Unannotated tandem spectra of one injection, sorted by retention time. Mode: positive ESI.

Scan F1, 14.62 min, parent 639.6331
133.0466 27
149.0407 45
151.0358 19
157.1339 22
169.9957 18
171.1501 28
175.1463 24
213.2005 24
227.2163 18
259.2401 23
293.8535 22
311.3115 100
312.3151 33
329.3222 97
371.3105 30
410.7233 18
507.3191 25
605.4295 26

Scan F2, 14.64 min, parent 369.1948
155.9807 63
169.9990 62
172.8562 48
185.8888 71
202.9515 57
203.8547 37
203.9017 69
213.8853 40
220.8370 37
224.8271 43
232.8780 55
242.7946 41
244.7904 100
248.8302 44
255.8268 64
262.7995 45
268.2602 87
280.8101 40

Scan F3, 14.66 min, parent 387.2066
131.9239 36
149.0184 100
149.9339 29
150.0209 29
161.9128 24
172.8565 56
185.8893 25
189.9065 27
200.8622 33
202.8705 23
203.8986 30
212.8659 25
217.8647 24
218.9065 24
220.8606 27
255.8293 32
261.8669 35
293.8488 31

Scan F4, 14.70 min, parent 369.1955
129.0480 73
142.0023 60
172.8571 75
184.8569 59
185.8882 100
190.8663 53
191.8316 68
192.9546 58
200.8636 67
202.9529 57
203.8994 50
207.8389 50
214.8702 69
224.8292 60
225.0411 60
262.8026 71
280.8117 52
306.7574 59

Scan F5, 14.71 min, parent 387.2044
129.0491 40
149.0179 100
149.9360 27
162.9377 28
172.8571 81
179.9243 23
189.9091 25
190.8675 34
190.9624 23
201.8642 24
201.9335 24
201.9811 23
208.8350 58
228.8704 30
246.9341 25
272.8446 26
274.7675 24
309.1500 24

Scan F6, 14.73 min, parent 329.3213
197.0449 18
206.9384 17
213.8864 19
217.8561 22
218.8635 18
244.7932 100
244.8627 22
246.7929 32
246.8588 68
247.8002 26
248.8558 21
249.7931 18
250.8557 18
255.8654 23
262.8066 40
264.8691 21
272.8781 19
285.2761 47

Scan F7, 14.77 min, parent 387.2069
129.0501 21
131.9231 16
149.0173 100
167.0286 26
169.9962 34
189.9100 16
192.9545 21
202.9403 16
204.9653 18
218.8623 26
219.8816 15
230.8677 14
233.8995 20
251.9099 24
257.8218 14
275.8874 26
281.1420 17
371.2022 19

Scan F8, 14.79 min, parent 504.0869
164.9179 11
166.9129 15
182.9273 17
205.9438 13
221.9581 11
225.8362 12
226.0625 11
227.8336 13
266.2815 17
268.2977 61
307.1333 23
309.1492 100
310.1517 35
311.1551 11
327.1608 23
336.1708 11
381.0801 11
427.0877 15

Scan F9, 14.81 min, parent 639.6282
119.0292 26
133.0441 45
135.0416 16
171.1520 32
217.1942 16
295.2795 18
302.8153 16
310.1578 16
311.3099 84
312.3128 36
329.3214 100
331.3011 20
337.1796 16
339.1942 17
347.8141 19
370.2029 17
605.4369 21
639.6324 23

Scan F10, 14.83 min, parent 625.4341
223.0589 67
299.2588 70
355.0706 46
371.0974 56
371.1657 54
443.7800 53
478.7317 39
494.9866 42
496.7127 45
506.0023 44
507.3186 50
515.9080 41
554.1168 43
580.7551 40
587.1043 47
605.4252 100
606.4296 100
607.4244 41

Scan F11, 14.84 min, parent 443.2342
233.1714 23
240.0778 25
254.0936 31
268.1084 37
310.1573 74
311.1600 54
312.1680 25
328.1704 43
338.1889 23
346.1770 28
387.1606 29
387.2067 27
398.1943 37
402.2035 62
405.1720 89
420.2165 28
423.1832 100
424.1860 28

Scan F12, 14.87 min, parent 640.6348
311.3112 15
329.3227 17
330.3245 7
371.3120 4
388.3116 4
405.3202 10
406.3212 6
416.1447 6
417.1498 3
453.7917 3
507.3177 9
509.3150 3
548.6721 3
596.1536 3
605.4285 16
606.4274 8
607.4271 4
640.6334 100

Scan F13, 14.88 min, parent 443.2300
198.0267 14
226.0600 13
254.0949 21
310.1572 66
311.1601 62
312.1684 39
328.1689 33
357.1654 15
369.1942 23
387.1635 18
398.1945 32
402.2048 41
405.1714 100
406.1712 18
407.1650 15
416.2054 16
420.2170 20
423.1836 73

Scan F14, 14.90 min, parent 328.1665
174.9877 25
242.7964 100
244.7943 67
246.8593 90
260.8062 37
262.8059 21
264.8691 19
267.2632 22
272.8780 24
282.2760 19
283.8234 24
284.8293 25
285.2762 69
285.8199 44
286.2791 28
301.8343 30
325.2901 71
326.2945 25

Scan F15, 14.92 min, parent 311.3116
154.0032 34
162.8278 28
162.8720 24
164.8693 23
182.9484 20
184.8790 24
185.8889 100
197.7988 23
204.8603 20
207.9469 20
209.8219 20
213.8943 25
221.9123 33
224.8323 57
237.8747 26
243.2079 29
256.2605 57
293.1693 20

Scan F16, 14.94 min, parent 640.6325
119.0277 14
127.0887 18
129.0668 14
133.0441 31
135.0248 21
157.1343 15
171.1509 13
189.1602 14
309.2957 15
311.3108 100
312.3157 18
313.2887 19
318.7874 23
329.3226 75
330.3232 27
374.7742 12
405.3181 12
472.6858 12

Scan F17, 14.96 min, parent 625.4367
371.1046 35
437.3787 33
445.1201 31
458.1457 48
461.1549 36
467.9681 31
481.2584 30
509.3215 38
516.1669 35
532.8093 32
539.0552 40
540.8001 30
541.0961 33
560.8045 30
605.4280 100
606.4304 64
607.4266 41
625.4432 67

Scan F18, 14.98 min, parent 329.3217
141.9518 34
164.8248 59
164.8672 58
168.8634 64
172.8557 100
180.8410 52
185.0526 33
189.8600 33
190.8667 72
201.9317 34
202.8700 41
215.8847 35
218.8396 34
220.8813 35
224.8270 34
230.8871 35
244.7915 59
267.8401 34

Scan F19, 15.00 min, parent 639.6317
119.0307 16
133.0447 24
145.0980 14
149.0401 20
194.1107 15
199.1825 23
241.2333 15
277.1057 19
283.2769 15
311.3105 100
312.3132 22
313.2912 15
329.3217 82
337.1804 19
338.1906 17
381.8020 16
605.4252 17
639.6285 21

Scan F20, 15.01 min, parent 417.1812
149.0183 60
159.9634 65
226.0609 42
240.0769 39
246.8586 53
271.1510 88
286.8593 34
301.9297 31
308.1404 40
310.1572 100
336.1761 49
338.1889 38
355.7567 51
360.8242 39
362.8221 33
373.1907 52
405.2147 36
415.1995 47

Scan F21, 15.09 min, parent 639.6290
119.0294 32
133.0447 37
173.0902 14
193.0114 16
211.1409 15
241.2308 46
295.2794 16
309.2937 20
311.3111 91
312.3111 20
329.3222 100
331.2998 17
335.1859 22
371.3167 36
466.8070 19
507.3216 15
605.4278 25
639.6309 15

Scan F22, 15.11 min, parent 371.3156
129.0481 43
154.0363 48
155.9818 88
159.9738 45
174.9458 100
175.9466 61
190.8683 49
202.9528 79
225.0395 53
227.1238 47
230.8340 45
238.9847 63
244.7881 51
255.8307 42
262.0261 43
279.1010 42
293.8969 53
368.3909 55

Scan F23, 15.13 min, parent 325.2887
174.9860 19
183.0971 31
234.8576 17
242.7962 32
244.7941 41
246.8584 87
252.8694 30
260.8073 19
264.8710 18
265.2477 33
266.8683 17
275.8866 26
279.0909 23
282.2757 19
283.8211 30
285.2766 85
285.8209 17
325.2905 100

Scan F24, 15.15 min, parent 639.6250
133.0442 7
149.0389 3
310.1571 4
311.3117 38
312.3149 11
329.3227 41
330.3240 8
331.2996 5
371.3140 11
387.3081 4
398.1349 3
405.3223 4
507.3168 7
508.3196 3
605.4249 8
606.4277 6
607.4272 4
639.6307 100

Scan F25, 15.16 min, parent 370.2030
129.0484 38
169.9977 33
184.0120 22
198.0294 24
212.0448 48
215.9734 63
216.9718 23
226.0606 46
227.1245 100
240.0773 71
254.0931 50
260.8741 18
268.1094 31
282.1256 28
310.1568 40
327.2086 16
328.0686 22
355.0681 28

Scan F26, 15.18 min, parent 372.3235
129.0490 21
198.0294 25
212.0444 22
215.9724 34
226.0614 46
227.1248 100
228.1277 24
240.0771 22
241.0791 15
254.0930 29
255.0942 16
255.8263 20
268.1099 15
281.1174 20
310.1567 20
314.8807 13
329.1693 14
370.3463 24

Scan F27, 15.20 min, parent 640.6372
119.0284 19
127.0879 15
133.0452 15
134.0452 18
135.0243 16
149.0405 46
167.1755 21
171.1499 16
209.0099 16
231.2102 17
255.2440 16
311.3106 100
312.3166 28
329.3208 91
330.3227 21
387.3126 15
508.3185 19
605.4264 17

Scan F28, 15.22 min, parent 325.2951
144.8634 30
151.9864 26
167.9124 29
172.8561 100
175.9481 27
185.8902 27
190.8688 27
200.8638 38
204.8848 29
215.8854 42
219.8902 36
236.0364 29
236.8732 26
242.7977 24
263.9061 25
270.7993 32
279.0905 99
280.0931 43

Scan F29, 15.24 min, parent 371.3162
169.9978 100
172.8563 71
173.9929 53
181.0759 51
200.8649 51
202.9514 84
204.8398 85
229.8277 82
230.8855 66
231.0570 95
237.9892 62
250.8494 60
250.9643 56
252.9854 60
253.8518 59
279.8381 55
368.3866 90
369.3924 76

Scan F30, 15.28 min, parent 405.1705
141.9656 77
155.9814 73
168.0584 39
169.9959 60
172.8560 50
184.0135 74
186.9699 38
188.0088 43
198.0285 100
201.8832 37
212.0449 54
226.0595 58
236.8270 38
252.0774 45
267.1031 45
281.1136 65
301.8540 40
341.2336 44

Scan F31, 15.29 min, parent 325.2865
174.9887 38
183.0963 16
190.9279 24
205.1033 17
234.8584 22
242.7969 53
244.7942 14
245.8035 15
246.8580 20
267.2665 19
279.0927 32
282.2775 17
283.8237 28
285.2763 92
286.2787 28
286.8291 16
311.3075 18
325.2898 100

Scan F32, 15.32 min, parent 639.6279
149.0380 1
311.3107 9
312.3110 2
329.3229 7
330.3262 2
339.1920 1
371.3122 2
372.3177 1
387.3075 2
405.3234 1
507.3175 3
573.0822 1
579.6802 1
605.4255 6
606.4310 4
607.4254 2
637.1754 1
639.6304 100

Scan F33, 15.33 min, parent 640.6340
311.3116 16
312.3127 4
329.3210 16
330.3250 6
331.3009 7
371.3163 3
387.3105 3
405.3194 2
407.3240 3
507.3190 7
508.3192 4
510.3176 4
563.7587 3
605.4271 5
606.4310 4
607.4247 4
620.3816 2
640.6331 100

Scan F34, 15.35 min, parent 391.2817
129.0492 17
149.0177 100
150.0214 7
158.9357 6
158.9905 7
167.0288 12
177.1067 6
218.8656 6
242.1809 6
254.8622 6
305.8325 6
310.1628 7
311.1646 33
312.1635 7
319.1702 6
329.1784 8
331.1706 8
347.1881 11

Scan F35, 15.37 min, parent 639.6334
119.0290 28
133.0442 21
171.1515 28
227.2159 16
241.2322 14
255.2472 12
259.2450 13
287.2766 13
295.2796 14
311.3098 100
312.3133 31
313.2885 17
329.3214 48
330.3260 16
335.1922 13
375.7575 13
605.4311 28
639.6314 15

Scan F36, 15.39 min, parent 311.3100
195.9535 59
197.9507 37
207.0048 46
215.9690 50
226.0258 40
249.8626 40
254.8641 100
256.2599 92
258.8599 42
268.8437 37
270.2772 43
271.2598 36
271.8750 49
272.8753 73
274.8732 48
279.2289 80
290.8882 40
309.2227 38

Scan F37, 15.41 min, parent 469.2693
155.9825 41
166.0007 40
169.9971 60
184.0125 78
188.0084 45
192.9559 47
198.0301 51
210.1002 39
212.0439 100
226.0609 86
240.0775 54
252.1489 70
254.0939 59
255.0945 39
282.1249 49
338.1913 60
354.7720 42
357.7596 41

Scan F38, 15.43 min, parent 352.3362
127.0897 52
172.8574 60
172.9741 44
188.8348 36
195.9612 35
200.8651 38
204.9320 35
217.9582 38
219.8539 37
219.9713 55
224.8306 41
225.0389 41
225.1975 35
226.8825 34
227.1979 100
228.2000 62
235.8332 41
280.1335 54

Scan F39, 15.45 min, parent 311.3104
173.9572 22
177.9881 26
184.0124 22
195.9558 47
207.0016 32
248.9688 22
254.8651 83
256.2618 90
271.8691 24
272.8746 46
277.2169 24
279.2290 100
280.2316 24
283.8692 42
290.8856 48
297.2383 30
308.1925 22
309.1319 23

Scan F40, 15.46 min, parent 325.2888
172.1267 10
181.9371 12
183.0961 30
208.9392 18
242.7969 27
244.7938 17
246.8594 36
246.9411 10
260.8062 18
263.0146 12
267.2632 16
279.0912 31
282.2770 10
283.8235 11
285.2758 100
303.2903 13
311.3095 31
325.2895 51

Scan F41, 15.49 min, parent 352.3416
113.0723 50
115.0789 46
148.9271 50
157.1340 54
169.9982 43
190.8695 82
193.9013 53
204.1802 46
206.9647 92
210.8873 43
219.9701 44
223.8454 70
224.0022 42
227.1937 100
228.2041 54
231.2115 50
232.7644 51
235.8146 43

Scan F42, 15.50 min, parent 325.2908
149.9600 39
164.8260 35
172.8582 69
174.9847 44
179.9219 33
180.8394 45
185.0503 37
189.8642 43
190.8678 56
190.9281 70
193.9635 39
194.9220 34
201.0414 46
202.8669 38
227.8792 74
242.7987 51
279.0905 100
280.0958 61

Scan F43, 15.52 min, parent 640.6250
119.0284 29
127.0888 16
133.0445 36
135.0237 21
149.0392 14
157.1354 18
171.1516 27
213.2007 20
311.3105 100
312.3123 36
325.1333 14
329.3203 79
330.3243 20
331.2974 14
331.3201 20
345.7717 13
371.3136 19
640.6327 17

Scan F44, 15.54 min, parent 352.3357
113.0722 44
131.0652 28
169.0130 50
170.1405 31
170.9762 45
171.9672 66
172.8571 100
173.9827 30
198.8685 45
202.9279 34
203.8989 39
212.1868 30
219.9448 28
227.1981 47
262.8671 35
265.0424 34
278.9580 40
280.1268 61

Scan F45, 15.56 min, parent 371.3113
129.0486 74
133.0802 63
159.9769 51
168.0535 48
169.9980 100
174.9460 81
184.0127 55
192.9575 65
193.8755 49
200.8625 71
239.8803 49
251.0667 48
253.0878 44
266.9981 61
292.7896 45
295.1938 49
368.3876 67
369.3883 48

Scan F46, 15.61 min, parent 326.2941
174.9876 39
183.0969 29
230.8658 12
237.1089 14
242.7957 24
244.7929 13
246.8605 27
264.8684 13
267.0145 13
267.2635 14
270.2753 18
279.0943 42
282.2773 17
285.2746 100
285.8207 25
286.2792 32
311.3119 21
326.2908 27

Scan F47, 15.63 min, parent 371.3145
129.0494 47
165.0864 27
184.0123 30
198.0309 31
212.0460 53
215.9729 62
226.0605 87
227.1259 100
228.1272 42
240.0764 66
252.9933 34
254.0924 66
257.9629 34
268.1112 29
311.1597 27
328.1660 42
368.2350 27
369.1960 27

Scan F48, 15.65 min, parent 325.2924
163.1438 31
172.8546 25
174.9864 26
190.9278 39
199.1626 22
203.9838 16
213.9784 15
223.0724 17
234.8575 39
242.7964 30
244.7927 34
260.8072 33
263.8672 23
279.0900 76
281.2610 18
285.2764 100
297.2600 16
325.2889 78

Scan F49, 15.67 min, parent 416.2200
149.0177 62
184.0117 39
198.0305 40
259.9653 42
271.1514 100
286.8476 39
295.1905 37
300.9505 30
310.1570 77
336.1748 39
340.2365 31
356.1982 28
370.9187 30
372.1523 28
378.2085 35
391.2078 29
413.3709 29
416.2227 36

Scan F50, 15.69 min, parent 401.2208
141.9532 22
169.9974 19
184.0129 16
185.0759 46
198.0304 23
240.0785 18
262.0569 15
266.1640 22
282.1232 17
283.2596 19
310.1574 100
311.1603 26
320.1761 15
323.2260 18
334.2513 16
335.1879 26
346.1337 17
387.3138 15

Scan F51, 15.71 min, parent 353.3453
115.0869 36
145.9604 37
157.9874 40
172.8586 83
173.9835 51
190.8677 67
200.8638 45
204.0037 40
207.8813 40
209.9374 40
213.8861 46
219.9739 70
222.1328 37
224.8273 54
227.1970 100
237.8656 58
265.0274 45
281.2632 36

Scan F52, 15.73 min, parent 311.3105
115.0470 18
130.0015 18
168.8647 24
173.0920 17
212.0440 20
233.0766 21
248.8308 23
249.8295 19
250.8410 17
254.8649 72
255.8670 18
256.2602 100
256.8634 20
272.8752 29
277.2149 34
279.2277 62
283.8704 19
295.2260 25

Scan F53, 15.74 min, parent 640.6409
133.0435 5
295.2783 3
311.3101 21
312.3117 5
329.3218 16
330.3241 8
331.2978 2
371.3152 7
388.3130 2
405.3206 4
406.3264 2
507.3169 7
508.3223 4
509.3140 3
605.4295 10
606.4274 7
607.4244 3
640.6340 100

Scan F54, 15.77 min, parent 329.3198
149.0549 40
170.0341 38
172.8691 41
180.9081 46
189.8680 43
192.9962 38
197.8642 41
200.8662 61
202.8676 50
208.0904 39
208.9387 45
213.0695 100
221.9326 38
225.8371 60
231.0559 49
254.8660 62
263.9015 42
272.8767 50

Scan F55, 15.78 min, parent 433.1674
141.9536 34
142.0027 19
167.9808 24
169.9969 100
182.0699 22
184.0132 34
188.0083 53
196.0847 25
198.0302 39
202.0223 26
208.0504 20
212.0452 33
226.0589 30
231.0585 21
267.1002 20
282.1219 20
310.1552 28
311.1617 24

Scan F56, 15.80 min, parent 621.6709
336.1696 15
371.0982 20
408.1481 15
436.9081 16
453.8053 19
484.7451 18
507.3154 43
508.3168 27
509.3177 17
522.0251 15
532.1237 20
534.7068 18
534.8043 16
538.1122 20
601.4367 28
605.4288 100
606.4294 52
607.4235 17

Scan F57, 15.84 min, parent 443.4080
226.0630 29
240.0772 38
268.1094 27
310.1577 83
311.1591 45
312.1689 49
328.1672 100
360.1226 26
364.1891 27
369.1969 48
387.1628 44
402.2038 68
405.1732 99
406.1679 42
420.2149 36
423.1853 78
425.1789 27
443.4085 72

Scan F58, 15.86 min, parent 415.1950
183.0976 24
219.1689 23
226.0616 28
271.1532 44
295.1940 19
310.1569 100
311.1606 30
340.2418 53
345.1948 24
356.1984 36
358.2527 63
359.2610 24
364.1863 21
365.1898 24
370.2019 29
373.1917 22
388.2065 25
396.2204 23

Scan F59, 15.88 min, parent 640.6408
133.0450 4
239.2310 2
311.3116 15
312.3129 5
313.2891 3
329.3225 14
330.3240 4
371.3150 3
387.3112 4
403.3405 4
405.3210 3
507.3163 8
509.3127 5
605.4283 9
606.4295 9
607.4274 6
608.4276 3
640.6330 100

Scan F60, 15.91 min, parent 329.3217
151.9621 42
169.9000 48
181.0928 44
188.0097 55
189.8618 49
190.8302 44
190.8662 65
198.8489 44
200.8630 53
202.8818 46
208.9405 56
211.9527 63
219.9934 42
226.8413 59
227.1961 85
268.2651 52
270.2745 100
281.0533 59

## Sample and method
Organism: Aspergillus fumigatus
Instrument: impact II
Strain: CBS144.89
Medium: AF6
Dataset: Aspergillus fumigatus CBS144.89 in different media
MassIVE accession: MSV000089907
